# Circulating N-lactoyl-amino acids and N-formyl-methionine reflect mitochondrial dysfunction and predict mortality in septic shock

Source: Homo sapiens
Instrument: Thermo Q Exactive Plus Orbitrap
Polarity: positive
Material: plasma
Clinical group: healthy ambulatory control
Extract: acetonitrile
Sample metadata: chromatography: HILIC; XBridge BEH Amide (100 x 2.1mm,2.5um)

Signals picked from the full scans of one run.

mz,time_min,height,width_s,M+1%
127.021,4.91,5.7e5,6,-
218.092,4.91,5.6e5,6,-
131.081,4.91,4.9e5,6,-
648.062,4.91,4.3e5,6,-
143.049,4.91,4.1e5,7,-
130.050,4.91,4.0e5,6,-
376.051,4.91,3.3e5,6,-
501.066,4.91,3.3e5,5,-
626.080,4.91,3.0e5,5,-
158.081,4.91,2.8e5,6,-
127.019,4.91,2.2e5,7,-
99.067,4.91,1.6e5,7,-
253.032,4.91,1.3e5,5,-
134.081,4.91,9.8e4,8,-
188.128,4.91,9.6e4,5,-
120.102,4.91,7.6e4,7,-
142.086,4.91,5.3e4,8,-
157.134,4.91,5.1e4,6,-
188.092,4.91,4.6e4,6,-
114.055,4.93,5.5e5,6,-
300.175,4.93,4.8e5,7,-
86.060,4.93,3.1e5,6,-
145.134,4.93,2.8e5,7,-
659.053,4.93,2.6e5,6,-
132.066,4.93,2.3e5,6,-
397.079,4.93,2.0e5,6,-
146.092,4.93,1.3e5,11,-
607.537,4.93,1.3e5,7,-
920.073,4.93,1.2e5,5,-
681.033,4.93,7.1e4,6,-
81.053,4.93,3.8e4,13,-
154.047,4.95,9.4e5,5,-
316.137,4.95,6.7e5,7,16
420.015,4.95,5.7e5,6,-
322.157,4.95,5.2e5,7,-
381.105,4.95,3.4e5,7,-
163.978,4.95,2.4e5,9,-
817.041,4.95,2.3e5,7,-
125.071,4.95,2.1e5,13,-
202.144,4.95,1.7e5,6,-
692.026,4.95,1.4e5,4,-
244.111,4.95,1.3e5,9,-
184.091,4.95,1.2e5,5,-
556.020,4.95,1.1e5,7,-
332.110,4.95,1.0e5,6,-
839.021,4.95,8.9e4,7,-
338.130,4.95,6.9e4,5,-
149.007,4.95,6.4e4,9,-
189.031,4.95,6.3e4,7,-
188.176,4.97,9.5e5,35,-
229.124,4.97,8.0e5,6,-
205.121,4.97,7.3e5,6,-
206.136,4.97,6.2e5,6,-
316.982,4.97,4.2e5,5,-
208.139,4.97,4.0e5,6,-
441.997,4.97,4.0e5,5,-
131.089,4.97,3.8e5,6,-
185.960,4.97,3.2e5,5,-
295.000,4.97,2.9e5,6,-
171.981,4.97,8.8e4,11,-
180.102,4.97,8.7e4,8,-
157.975,4.97,7.5e4,27,-
195.121,4.97,6.6e4,11,-
221.024,4.97,5.5e4,9,-
246.095,4.99,7.4e5,5,-
82.065,4.99,5.4e5,5,-
252.115,4.99,5.4e5,5,-
195.074,4.99,4.5e5,7,-
104.992,4.99,4.1e5,8,-
100.112,4.99,2.4e5,13,-
233.063,4.99,1.8e5,14,-
101.079,4.99,1.5e5,6,-
220.118,4.99,9.0e4,7,-
160.034,5.01,7.2e5,5,-
688.125,5.01,3.2e5,8,-
95.060,5.01,2.5e5,7,-
241.085,5.01,1.7e5,5,-
126.091,5.01,1.2e5,29,-
501.199,5.01,1.1e5,21,-
100.039,5.01,8.1e4,13,-
159.044,5.03,3.2e5,5,-
224.113,5.03,2.4e5,15,-
134.092,5.03,2.2e5,6,-
71.073,5.03,8.1e4,6,-
167.074,5.05,1.1e6,10,10
231.134,5.05,9.1e5,6,-
338.159,5.05,4.4e5,5,-
666.143,5.05,4.1e5,6,-
343.114,5.05,3.9e5,6,-
116.756,5.05,2.5e5,5,-
275.127,5.05,2.3e5,5,-
230.133,5.05,2.2e5,8,-
115.392,5.05,2.0e5,8,-
71.062,5.05,1.2e5,6,-
497.164,5.05,1.1e5,6,-
791.157,5.05,1.1e5,5,-
76.039,5.05,5.3e4,28,-
176.128,5.07,1.0e6,6,-
145.097,5.07,7.9e5,7,-
199.069,5.07,7.4e5,5,-
622.180,5.07,6.1e5,5,23
174.087,5.07,5.7e5,19,-
200.035,5.07,5.1e5,9,-
124.043,5.07,5.0e5,7,-
557.103,5.07,4.5e5,6,-
157.097,5.07,4.3e5,8,-
158.092,5.07,2.8e5,6,-
98.060,5.07,2.6e5,8,-
288.155,5.07,2.4e5,5,-
103.050,5.07,1.7e5,12,-
177.087,5.07,9.3e4,10,-
383.116,5.08,9.8e5,13,19
395.156,5.08,8.2e5,13,-
116.113,5.08,7.5e5,5,-
182.048,5.08,7.4e5,9,-
178.053,5.08,7.3e5,10,-
140.068,5.08,4.9e5,12,-
251.036,5.08,2.2e5,5,-
283.140,5.08,2.1e5,3,-
430.161,5.08,1.9e5,23,-
394.152,5.08,1.6e5,8,-
288.086,5.08,1.4e5,9,-
388.133,5.08,1.3e5,13,-
220.030,5.08,1.2e5,12,-
189.179,5.08,1.1e5,27,-
227.045,5.08,1.0e5,12,-
225.068,5.08,7.5e4,8,-
219.019,5.08,7.1e4,5,-
116.058,5.10,4.3e5,8,-
169.058,5.10,3.1e5,5,-
86.060,5.10,3.0e5,13,-
221.063,5.10,2.8e5,13,-
88.039,5.10,2.1e5,14,-
98.035,5.10,1.5e5,7,-
174.124,5.10,1.1e5,7,-
198.087,5.12,1.1e6,6,-
89.042,5.12,5.6e5,6,-
118.122,5.12,5.4e5,10,-
147.076,5.12,3.9e5,19,-
240.095,5.12,3.3e5,5,-
249.096,5.12,2.4e5,13,-
227.083,5.12,2.1e5,13,-
243.095,5.12,1.9e5,5,-
218.114,5.12,1.6e5,5,-
119.049,5.12,1.3e5,10,-
203.069,5.12,1.1e5,7,-
359.135,5.12,1.0e5,15,-
464.053,5.12,5.4e4,6,-
205.057,5.14,9.0e5,13,8
136.076,5.14,7.6e5,12,13
165.055,5.14,7.5e5,12,10
277.139,5.14,6.9e5,12,16
119.016,5.14,6.2e5,9,-
203.043,5.14,6.0e5,12,-
220.129,5.14,5.7e5,12,-
144.066,5.14,5.4e5,8,-
209.063,5.14,5.3e5,12,-
150.077,5.14,3.2e5,5,-
261.088,5.14,2.7e5,14,-
241.129,5.14,2.6e5,7,-
85.040,5.14,2.1e5,96,-
197.053,5.14,1.7e5,15,-
133.061,5.14,1.7e5,5,-
402.146,5.14,1.6e5,13,-
247.060,5.14,1.5e5,9,-
111.055,5.14,1.5e5,19,-
221.113,5.14,1.5e5,5,-
245.150,5.14,1.5e5,21,-
126.055,5.14,1.4e5,14,-
186.076,5.14,1.1e5,5,-
201.087,5.14,1.1e5,7,-
208.971,5.14,1.0e5,10,-
217.118,5.14,1.0e5,14,-
392.105,5.14,9.7e4,10,-
115.087,5.14,9.5e4,6,-
302.072,5.14,8.2e4,7,-
177.033,5.16,9.9e5,5,-
85.028,5.16,9.1e5,7,-
150.058,5.16,6.8e5,9,-
145.050,5.16,6.7e5,8,-
151.070,5.16,5.8e5,7,12
97.028,5.16,4.4e5,7,-
130.050,5.16,3.4e5,19,-
209.081,5.16,3.0e5,12,-
169.080,5.16,2.9e5,6,-
123.044,5.16,2.7e5,10,-
163.060,5.16,2.7e5,9,-
203.114,5.16,2.6e5,8,-
239.106,5.16,2.1e5,10,-
133.032,5.16,2.0e5,7,-
238.074,5.16,2.0e5,5,-
340.113,5.16,1.8e5,5,-
246.145,5.16,1.7e5,5,-
339.038,5.16,1.6e5,9,-
109.029,5.16,1.6e5,6,-
123.055,5.16,1.6e5,8,-
334.093,5.16,1.5e5,5,-
111.020,5.16,1.4e5,5,-
209.090,5.16,9.1e4,14,-
386.146,5.16,8.7e4,7,-
525.121,5.16,8.6e4,7,-
96.044,5.16,8.5e4,28,-
174.957,5.16,8.1e4,8,-
160.060,5.16,8.0e4,10,-
109.060,5.16,7.8e4,5,-
133.097,5.16,7.5e4,12,-
99.044,5.16,7.1e4,9,-
184.047,5.16,7.0e4,6,-
178.071,5.16,6.9e4,7,-
184.133,5.16,6.3e4,9,-
146.060,5.16,4.3e4,13,-
105.074,5.18,1.0e6,6,-
317.056,5.18,6.4e5,12,12
168.096,5.18,5.4e5,8,-
127.039,5.18,4.8e5,6,-
102.045,5.18,4.2e5,6,-
133.059,5.18,2.9e5,6,-
205.097,5.18,2.4e5,19,-
458.202,5.18,2.3e5,5,-
144.982,5.18,2.2e5,13,-
120.081,5.18,2.0e5,10,-
392.166,5.18,1.6e5,10,-
185.103,5.18,1.5e5,9,-
365.105,5.18,1.2e5,6,-
115.049,5.18,1.2e5,7,-
150.086,5.18,1.2e5,10,-
133.105,5.18,1.0e5,8,-
175.071,5.18,9.3e4,5,-
409.112,5.18,8.4e4,8,-
166.081,5.18,6.7e4,6,-
112.050,5.18,6.5e4,17,-
120.011,5.18,5.5e4,17,-
93.022,5.18,5.1e4,19,-
189.087,5.18,3.5e4,8,-
203.045,5.20,6.0e5,9,-
174.113,5.20,4.2e5,7,-
104.074,5.20,2.6e5,5,-
463.157,5.20,2.5e5,5,-
396.126,5.20,2.5e5,14,-
421.152,5.20,1.9e5,6,-
281.164,5.20,1.7e5,6,-
415.132,5.20,1.6e5,8,-
188.092,5.20,1.3e5,11,-
221.025,5.20,1.0e5,10,-
291.118,5.20,8.1e4,5,-
89.035,5.20,7.7e4,12,-
192.069,5.20,7.3e4,8,-
104.059,5.20,5.1e4,5,-
145.061,5.20,5.1e4,11,-
228.232,5.20,4.5e4,14,-
209.069,5.22,1.1e6,4,-
277.089,5.22,9.6e5,5,10
120.066,5.22,6.5e5,13,-
80.050,5.22,5.9e5,35,-
80.948,5.22,4.5e5,10,-
179.049,5.22,3.1e5,4,-
104.067,5.22,3.0e5,5,-
104.075,5.22,2.9e5,5,-
285.116,5.22,2.7e5,5,-
74.060,5.22,2.4e5,9,-
105.068,5.22,1.9e5,5,-
203.102,5.22,1.6e5,10,-
600.228,5.22,1.3e5,5,-
149.100,5.22,1.1e5,11,-
224.043,5.22,1.1e5,10,-
419.104,5.22,1.0e5,7,-
547.103,5.22,1.0e5,8,-
541.083,5.22,9.0e4,9,-
203.148,5.22,9.0e4,7,-
572.235,5.22,6.8e4,12,-
124.039,5.22,6.3e4,12,-
172.097,5.22,5.8e4,12,-
87.055,5.22,5.3e4,13,-
87.046,5.22,5.0e4,11,-
312.050,5.22,4.9e4,8,-
225.145,5.22,3.4e4,17,-
397.122,5.24,1.1e6,14,8
263.074,5.24,7.8e5,6,11
104.107,5.24,7.1e5,12,-
391.102,5.24,6.8e5,14,-
114.066,5.24,5.0e5,28,-
134.081,5.24,4.7e5,6,-
403.142,5.24,4.2e5,14,-
307.026,5.24,3.3e5,8,-
146.092,5.24,3.1e5,20,-
359.124,5.24,2.9e5,25,-
313.046,5.24,2.4e5,9,-
283.140,5.24,2.3e5,7,-
202.069,5.24,2.2e5,6,24
164.092,5.24,2.1e5,8,-
390.105,5.24,2.0e5,13,-
208.088,5.24,1.3e5,7,-
263.056,5.24,1.1e5,6,-
289.071,5.24,1.0e5,13,-
386.124,5.24,1.0e5,6,-
330.098,5.24,9.9e4,17,-
175.119,5.24,8.6e4,12,-
200.035,5.24,6.5e4,7,-
254.100,5.24,6.4e4,5,-
142.123,5.24,5.6e4,13,-
73.076,5.24,5.5e4,17,-
100.039,5.24,5.1e4,17,-
477.213,5.24,4.5e4,9,-
187.126,5.24,3.4e4,10,-
350.154,5.26,1.1e6,5,11
132.077,5.26,1.0e6,5,-
366.116,5.26,8.5e5,4,-
127.050,5.26,7.9e5,6,-
372.136,5.26,6.9e5,5,-
343.064,5.26,5.5e5,5,-
245.083,5.26,4.4e5,15,-
142.086,5.26,4.4e5,6,-
191.103,5.26,3.4e5,5,-
190.107,5.26,2.8e5,11,-
205.118,5.26,2.5e5,7,-
413.141,5.26,2.3e5,5,-
396.039,5.26,2.1e5,6,-
413.096,5.26,1.6e5,17,-
147.113,5.26,1.6e5,11,-
81.045,5.26,1.5e5,19,-
194.102,5.26,1.2e5,14,-
208.064,5.26,1.1e5,7,-
170.093,5.26,1.1e5,10,-
208.118,5.26,9.3e4,5,-
374.057,5.26,9.0e4,4,-
110.060,5.26,8.0e4,11,-
306.030,5.26,7.9e4,7,-
172.072,5.26,7.1e4,20,-
189.123,5.26,7.0e4,5,-
202.101,5.26,6.4e4,11,-
249.085,5.26,6.2e4,5,-
97.040,5.26,5.6e4,19,-
89.071,5.26,5.4e4,11,-
136.037,5.26,4.5e4,7,-
136.062,5.26,4.1e4,13,-
191.018,5.28,6.6e5,6,-
334.139,5.28,4.1e5,6,-
156.077,5.28,3.7e5,16,-
110.071,5.28,3.0e5,6,-
229.088,5.28,2.2e5,5,-
270.121,5.28,1.6e5,4,-
72.044,5.28,9.3e4,9,-
227.139,5.28,6.0e4,6,-
232.044,5.28,4.9e4,5,-
214.090,5.28,4.4e4,13,-
90.055,5.30,1.0e6,5,-
337.064,5.30,4.4e5,5,-
210.062,5.30,2.5e5,5,-
221.113,5.30,1.6e5,5,-
337.142,5.30,1.3e5,16,-
170.033,5.30,1.2e5,5,-
257.150,5.30,1.1e5,8,-
74.024,5.30,1.1e5,8,-
141.041,5.30,9.8e4,13,-
255.145,5.30,9.5e4,5,-
213.123,5.30,7.4e4,6,-
243.134,5.30,6.8e4,17,-
245.161,5.30,6.8e4,6,-
182.092,5.30,6.3e4,13,-
212.092,5.30,6.3e4,5,-
138.066,5.30,4.1e4,6,-
155.070,5.30,3.9e4,6,-
233.063,5.32,6.2e5,5,-
102.055,5.32,5.0e5,6,-
417.198,5.32,4.8e5,5,-
88.076,5.32,4.7e5,13,-
267.110,5.32,1.9e5,14,-
126.066,5.32,4.2e4,10,-
226.155,5.32,3.3e4,5,-
277.089,5.34,9.3e5,4,-
131.118,5.34,8.8e5,8,6
212.999,5.34,8.4e5,4,-
256.612,5.34,8.2e5,6,25
74.096,5.34,6.5e5,40,-
114.092,5.34,6.5e5,18,8
117.066,5.34,6.3e5,5,-
119.073,5.34,5.9e5,5,-
93.065,5.34,5.0e5,5,-
381.028,5.34,4.2e5,4,-
413.096,5.34,2.7e5,4,-
75.055,5.34,2.5e5,13,-
257.610,5.34,2.2e5,6,-
403.010,5.34,2.1e5,7,-
175.144,5.34,8.2e4,6,-
104.992,5.34,7.7e4,15,-
254.026,5.34,7.2e4,7,-
76.076,5.34,7.2e4,8,-
120.056,5.34,3.6e4,6,-
217.107,5.34,3.1e4,6,-
512.216,5.36,1.1e6,7,-
293.063,5.36,9.9e5,5,-
159.077,5.36,7.2e5,5,-
160.097,5.36,6.5e5,5,-
228.974,5.36,5.2e5,4,-
194.118,5.36,5.0e5,36,13
131.082,5.36,4.6e5,4,-
514.213,5.36,3.6e5,7,-
215.139,5.36,2.1e5,22,-
446.135,5.36,1.4e5,5,-
218.043,5.36,1.1e5,6,-
